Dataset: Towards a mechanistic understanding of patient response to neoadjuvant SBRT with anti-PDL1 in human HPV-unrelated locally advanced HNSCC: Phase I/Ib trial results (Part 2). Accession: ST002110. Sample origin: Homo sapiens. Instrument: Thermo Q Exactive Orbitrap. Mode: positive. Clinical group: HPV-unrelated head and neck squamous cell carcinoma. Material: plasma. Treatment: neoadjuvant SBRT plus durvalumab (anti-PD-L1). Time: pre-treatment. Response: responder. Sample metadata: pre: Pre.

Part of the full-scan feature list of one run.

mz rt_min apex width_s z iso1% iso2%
469.388 3.11 6.1e3 2 - - -
256.263 3.11 4.0e3 3 - - -
384.347 3.11 2.3e3 2 - - -
179.064 3.11 2.1e3 3 - - -
214.253 3.11 1.5e3 6 - - -
491.370 3.11 1.3e3 3 - - -
78.031 3.11 1.3e3 9 - - -
129.066 3.12 2.3e3 4 - - -
195.157 3.12 1.9e3 5 - - -
793.590 3.12 1.2e3 4 - - -
81.045 3.13 7.0e4 2 - - -
140.082 3.13 3.7e4 2 - - -
99.055 3.13 2.3e4 4 - - -
98.071 3.13 1.6e4 4 - - -
71.060 3.13 1.0e4 2 - - -
224.989 3.13 1.7e3 6 - - -
809.083 3.13 1.6e3 4 - - -
201.073 3.13 1.4e3 4 - - -
215.125 3.14 1.4e3 9 - - -
109.022 3.15 1.8e3 15 - - -
328.321 3.16 2.6e3 2 - - -
380.209 3.16 5.0e3 2 - - -
187.126 3.16 4.0e3 34 - - -
227.154 3.16 1.9e3 26 - - -
135.117 3.16 1.7e3 7 - - -
70.048 3.16 1.7e3 13 - - -
79.990 3.17 7.8e3 3 - - -
123.941 3.17 3.0e3 6 - - -
106.951 3.17 2.6e3 9 - - -
558.295 3.18 4.5e3 10 - - -
139.087 3.18 2.5e3 12 - - -
93.057 3.18 1.7e3 20 - - -
229.199 3.18 1.6e3 6 - - -
140.082 3.19 5.6e4 2 - - -
179.093 3.19 2.9e4 2 - - -
124.050 3.19 7.5e3 5 - - -
152.082 3.19 6.1e3 6 - - -
795.068 3.19 3.6e3 8 - - -
187.071 3.19 1.9e3 8 - - -
137.025 3.19 1.8e3 16 - - -
72.081 3.19 1.7e3 6 - - -
104.107 3.20 2.0e4 4 - - -
111.522 3.20 4.6e3 6 - - -
797.623 3.21 2.6e3 29 - - -
781.617 3.21 1.8e3 12 - - -
261.131 3.21 1.3e3 2 - - -
105.953 3.21 4.7e4 14 - - -
310.310 3.21 6.3e3 4 - - -
796.076 3.21 3.8e3 11 - - -
867.544 3.21 3.2e3 11 1 76 -
110.521 3.21 3.1e3 7 - - -
770.602 3.21 2.8e3 12 - - -
767.068 3.21 2.2e3 3 - - -
570.355 3.21 1.9e3 5 - - -
771.572 3.21 1.8e3 8 - - -
272.258 3.21 1.0e3 4 - - -
104.107 3.22 3.1e4 2 - - -
179.093 3.22 2.6e4 2 1 7 -
731.606 3.22 9.2e3 9 1 58 -
152.082 3.22 6.3e3 3 - - -
254.247 3.22 3.2e3 4 - - -
125.084 3.22 2.4e3 28 - - -
133.063 3.22 2.2e3 7 - - -
288.633 3.22 1.9e3 6 - - -
865.528 3.22 1.8e3 4 - - -
520.339 3.23 2.3e5 9 1 29 -
81.045 3.23 1.0e5 2 1 4 -
542.321 3.23 8.3e4 9 1 28 3
703.574 3.23 6.8e4 15 1 44 -
140.082 3.23 6.2e4 2 - - -
99.055 3.23 2.9e4 2 - - -
725.557 3.23 2.0e4 13 - - -
123.971 3.23 1.8e4 14 - - -
813.683 3.23 1.6e4 14 - - -
701.559 3.23 1.5e4 13 - - -
84.057 3.23 1.4e4 7 - - -
98.071 3.23 1.3e4 2 - - -
71.060 3.23 1.2e4 2 - - -
600.280 3.23 1.0e4 7 1 42 41
110.071 3.23 9.0e3 3 - - -
96.922 3.23 7.8e3 15 - - -
547.356 3.23 6.9e3 8 - - -
757.556 3.23 6.6e3 7 - - -
675.543 3.23 6.3e3 4 1 30 -
149.082 3.23 6.0e3 2 - - -
723.541 3.23 5.6e3 14 - - -
100.039 3.23 5.2e3 4 - - -
148.993 3.23 5.1e3 14 - - -
114.074 3.23 4.9e3 2 - - -
839.512 3.23 3.9e3 13 - - -
155.118 3.23 3.5e3 7 - - -
85.076 3.23 3.4e3 4 - - -
198.862 3.23 3.0e3 11 - - -
148.935 3.23 2.9e3 13 - - -
743.575 3.23 2.8e3 6 - - -
285.334 3.23 2.6e3 5 - - -
766.537 3.23 2.5e3 17 - - -
219.976 3.23 2.4e3 8 - - -
118.050 3.23 2.3e3 5 - - -
214.180 3.23 2.2e3 34 - - -
